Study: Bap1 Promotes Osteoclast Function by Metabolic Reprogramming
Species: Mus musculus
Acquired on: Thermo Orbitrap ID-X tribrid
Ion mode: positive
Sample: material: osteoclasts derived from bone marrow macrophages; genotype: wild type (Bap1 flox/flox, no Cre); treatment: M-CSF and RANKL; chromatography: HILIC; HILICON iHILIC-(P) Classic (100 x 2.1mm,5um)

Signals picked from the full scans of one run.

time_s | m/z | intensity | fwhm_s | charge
70 | 706.538 | 3.2e6 | 10 | 1
70 | 284.207 | 5.2e5 | 8 | -
70 | 558.437 | 5.0e5 | 7 | -
70 | 718.575 | 4.5e5 | 10 | 1
70 | 223.154 | 3.4e5 | 8 | -
70 | 267.180 | 3.2e5 | 7 | -
70 | 274.176 | 3.2e5 | 17 | -
70 | 678.507 | 3.2e5 | 10 | 1
70 | 345.213 | 3.0e5 | 12 | -
70 | 692.523 | 2.8e5 | 8 | 1
70 | 430.266 | 2.8e5 | 13 | -
70 | 251.185 | 2.4e5 | 7 | -
70 | 460.277 | 2.3e5 | 10 | -
71 | 528.309 | 1.8e6 | 8 | 1
71 | 526.293 | 1.4e6 | 8 | 1
71 | 530.324 | 6.8e5 | 8 | 1
71 | 397.245 | 4.3e5 | 10 | -
71 | 233.150 | 3.7e5 | 13 | -
71 | 650.440 | 3.7e5 | 7 | 1
71 | 468.282 | 3.3e5 | 8 | -
71 | 466.329 | 3.0e5 | 7 | -
71 | 608.386 | 2.8e5 | 5 | -
71 | 564.359 | 2.8e5 | 7 | -
71 | 253.165 | 2.6e5 | 7 | -
71 | 171.149 | 2.5e5 | 7 | -
71 | 314.342 | 2.4e5 | 5 | -
71 | 339.104 | 2.1e5 | 10 | -
73 | 193.143 | 6.7e6 | 8 | 1
73 | 502.293 | 5.7e6 | 8 | 1
73 | 703.575 | 2.5e6 | 8 | 1
73 | 223.108 | 1.1e6 | 8 | -
73 | 572.335 | 9.9e5 | 8 | 1
73 | 117.091 | 9.9e5 | 8 | -
73 | 482.324 | 9.9e5 | 15 | 1
73 | 701.560 | 9.4e5 | 8 | 1
73 | 480.309 | 8.2e5 | 8 | 1
73 | 300.192 | 7.9e5 | 10 | 1
73 | 405.235 | 7.8e5 | 8 | -
73 | 120.081 | 6.5e5 | 12 | -
73 | 210.170 | 5.8e5 | 7 | -
73 | 476.307 | 4.6e5 | 7 | -
73 | 432.280 | 4.4e5 | 7 | -
73 | 520.333 | 4.2e5 | 7 | -
73 | 464.314 | 3.7e5 | 7 | -
73 | 675.544 | 3.4e5 | 8 | 1
73 | 391.198 | 3.1e5 | 10 | -
73 | 524.335 | 3.1e5 | 7 | -
73 | 209.138 | 2.9e5 | 8 | -
73 | 146.118 | 2.8e5 | 7 | -
73 | 504.309 | 2.6e5 | 7 | 1
73 | 622.408 | 2.4e5 | 8 | -
73 | 689.560 | 2.4e5 | 10 | -
73 | 500.277 | 2.2e5 | 8 | -
73 | 371.229 | 2.1e5 | 22 | -
73 | 460.382 | 2.1e5 | 7 | -
73 | 594.377 | 2.1e5 | 7 | -
73 | 596.335 | 2.1e5 | 5 | -
75 | 290.269 | 1.1e6 | 8 | 1
75 | 438.298 | 7.2e5 | 7 | 1
75 | 388.254 | 3.6e5 | 7 | -
75 | 253.118 | 3.3e5 | 8 | -
75 | 258.279 | 2.8e5 | 7 | -
75 | 304.187 | 2.6e5 | 10 | -
76 | 426.358 | 1.7e6 | 8 | 1
76 | 283.175 | 9.5e5 | 8 | 1
76 | 300.202 | 7.9e5 | 8 | -
76 | 334.295 | 6.9e5 | 7 | -
76 | 428.374 | 6.7e5 | 7 | 1
76 | 454.293 | 6.1e5 | 8 | 1
76 | 203.139 | 5.9e5 | 8 | -
76 | 156.138 | 4.9e5 | 7 | -
76 | 283.075 | 3.5e5 | 7 | -
76 | 344.228 | 2.9e5 | 7 | -
76 | 350.171 | 2.8e5 | 10 | -
76 | 572.371 | 2.5e5 | 7 | -
76 | 622.356 | 2.4e5 | 10 | 1
76 | 378.321 | 2.3e5 | 8 | -
76 | 510.304 | 2.2e5 | 8 | -
76 | 550.387 | 2.1e5 | 7 | -
78 | 239.149 | 1.3e7 | 8 | 1
78 | 524.371 | 1.2e7 | 8 | 1
78 | 400.342 | 4.2e6 | 7 | 1
78 | 256.175 | 2.6e6 | 8 | 1
78 | 544.340 | 2.6e6 | 7 | 1
78 | 290.171 | 1.1e6 | 13 | 1
78 | 570.356 | 7.8e5 | 7 | 1
78 | 383.229 | 5.6e5 | 10 | 1
78 | 568.340 | 5.2e5 | 7 | 1
78 | 480.345 | 4.6e5 | 7 | -
78 | 247.111 | 4.0e5 | 15 | -
78 | 398.327 | 3.2e5 | 7 | -
78 | 546.356 | 3.1e5 | 8 | 1
78 | 230.248 | 2.8e5 | 7 | -
80 | 522.356 | 4.6e6 | 8 | 1
80 | 286.176 | 1.9e6 | 10 | 1
80 | 510.356 | 8.5e5 | 7 | -
80 | 409.220 | 8.5e5 | 7 | -
80 | 508.376 | 6.2e5 | 7 | 1
80 | 520.340 | 5.2e5 | 8 | 1
80 | 294.145 | 4.0e5 | 10 | -
80 | 100.076 | 3.3e5 | 8 | -
80 | 413.240 | 2.7e5 | 12 | -
80 | 146.027 | 2.3e5 | 7 | -
81 | 195.123 | 2.8e7 | 5 | 1
81 | 496.340 | 1.5e7 | 8 | 1
81 | 280.129 | 1.5e6 | 10 | 1
81 | 740.430 | 1.3e6 | 10 | 1
81 | 189.123 | 1.1e6 | 12 | 1
81 | 212.149 | 7.5e5 | 7 | -
81 | 89.060 | 7.0e5 | 13 | -
81 | 372.311 | 5.2e5 | 7 | -
81 | 583.266 | 4.3e5 | 8 | -
81 | 320.128 | 4.2e5 | 8 | -
81 | 301.285 | 3.8e5 | 7 | -
81 | 304.133 | 3.0e5 | 13 | -
81 | 177.112 | 3.0e5 | 8 | -
83 | 362.327 | 3.0e7 | 8 | 1
83 | 406.353 | 6.9e6 | 8 | 1
83 | 219.134 | 8.8e5 | 10 | -
83 | 494.324 | 8.6e5 | 8 | 1
83 | 482.361 | 7.1e5 | 8 | -
83 | 494.405 | 3.1e5 | 10 | -
83 | 316.187 | 2.5e5 | 13 | -
85 | 318.300 | 1.3e8 | 8 | 1
85 | 331.198 | 1.7e6 | 8 | 1
85 | 450.379 | 1.4e6 | 8 | 1
85 | 468.309 | 8.9e5 | 7 | -
85 | 229.155 | 8.0e5 | 12 | -
85 | 302.306 | 7.0e5 | 7 | -
85 | 517.298 | 4.7e5 | 7 | -
85 | 599.340 | 4.7e5 | 8 | -
85 | 499.288 | 4.6e5 | 8 | 1
85 | 555.314 | 3.7e5 | 8 | -
85 | 409.208 | 2.9e5 | 7 | -
85 | 428.251 | 2.7e5 | 15 | -
85 | 728.394 | 2.7e5 | 12 | -
85 | 344.297 | 2.6e5 | 7 | -
85 | 811.467 | 2.6e5 | 7 | -
85 | 377.182 | 2.5e5 | 7 | -
85 | 551.319 | 2.5e5 | 10 | -
85 | 138.091 | 2.4e5 | 8 | -
85 | 79.575 | 2.3e5 | 7 | -
85 | 79.575 | 2.1e5 | 8 | -
86 | 151.097 | 6.9e6 | 7 | 1
86 | 577.298 | 1.6e6 | 7 | 1
86 | 357.213 | 8.9e5 | 8 | 1
86 | 173.478 | 6.8e5 | 10 | -
86 | 319.299 | 6.8e5 | 7 | -
86 | 168.123 | 6.4e5 | 5 | -
86 | 318.289 | 6.4e5 | 7 | -
86 | 318.313 | 5.7e5 | 7 | -
86 | 425.214 | 4.3e5 | 7 | -
86 | 402.235 | 4.0e5 | 10 | -
86 | 276.155 | 3.9e5 | 8 | -
86 | 361.208 | 3.9e5 | 10 | -
86 | 416.250 | 2.9e5 | 7 | -
86 | 256.264 | 2.5e5 | 8 | -
86 | 182.093 | 2.5e5 | 5 | -
86 | 134.081 | 2.2e5 | 5 | -
86 | 373.208 | 2.1e5 | 12 | -
88 | 274.274 | 1.3e8 | 7 | 1
88 | 260.161 | 1.7e6 | 8 | 1
88 | 605.293 | 1.3e6 | 7 | -
88 | 452.214 | 1.1e6 | 7 | 1
88 | 477.305 | 8.0e5 | 5 | 2
88 | 134.027 | 6.9e5 | 5 | -
88 | 454.266 | 6.0e5 | 8 | 1
88 | 444.245 | 5.5e5 | 7 | -
88 | 475.276 | 5.1e5 | 5 | -
88 | 269.161 | 5.0e5 | 7 | -
88 | 432.245 | 3.2e5 | 12 | -
88 | 953.602 | 3.2e5 | 5 | -
88 | 272.161 | 3.0e5 | 8 | -
88 | 403.219 | 2.9e5 | 8 | -
88 | 430.266 | 2.6e5 | 8 | -
88 | 215.139 | 2.4e5 | 12 | -
88 | 68.568 | 2.4e5 | 5 | -
88 | 68.569 | 2.3e5 | 7 | -
88 | 104.071 | 2.2e5 | 17 | -
88 | 340.198 | 2.1e5 | 8 | -
90 | 220.118 | 1.6e6 | 15 | -
90 | 387.224 | 5.8e5 | 8 | -
90 | 408.196 | 4.0e5 | 5 | -
90 | 175.108 | 3.7e5 | 14 | -
90 | 397.219 | 3.6e5 | 5 | -
90 | 347.193 | 3.5e5 | 8 | -
90 | 274.287 | 3.2e5 | 7 | -
90 | 478.230 | 2.7e5 | 5 | -
90 | 571.266 | 2.6e5 | 5 | -
90 | 317.182 | 2.6e5 | 7 | -
90 | 482.225 | 2.5e5 | 5 | -
90 | 124.087 | 2.3e5 | 43 | -
93 | 212.095 | 5.0e5 | 24 | -
95 | 246.243 | 3.8e5 | 14 | 1
97 | 168.066 | 3.9e6 | 10 | 1
97 | 123.055 | 3.0e6 | 9 | 1
97 | 150.055 | 2.5e6 | 10 | 1
97 | 298.097 | 1.6e6 | 14 | 1
97 | 130.086 | 3.7e5 | 7 | -
97 | 120.066 | 2.8e5 | 10 | -
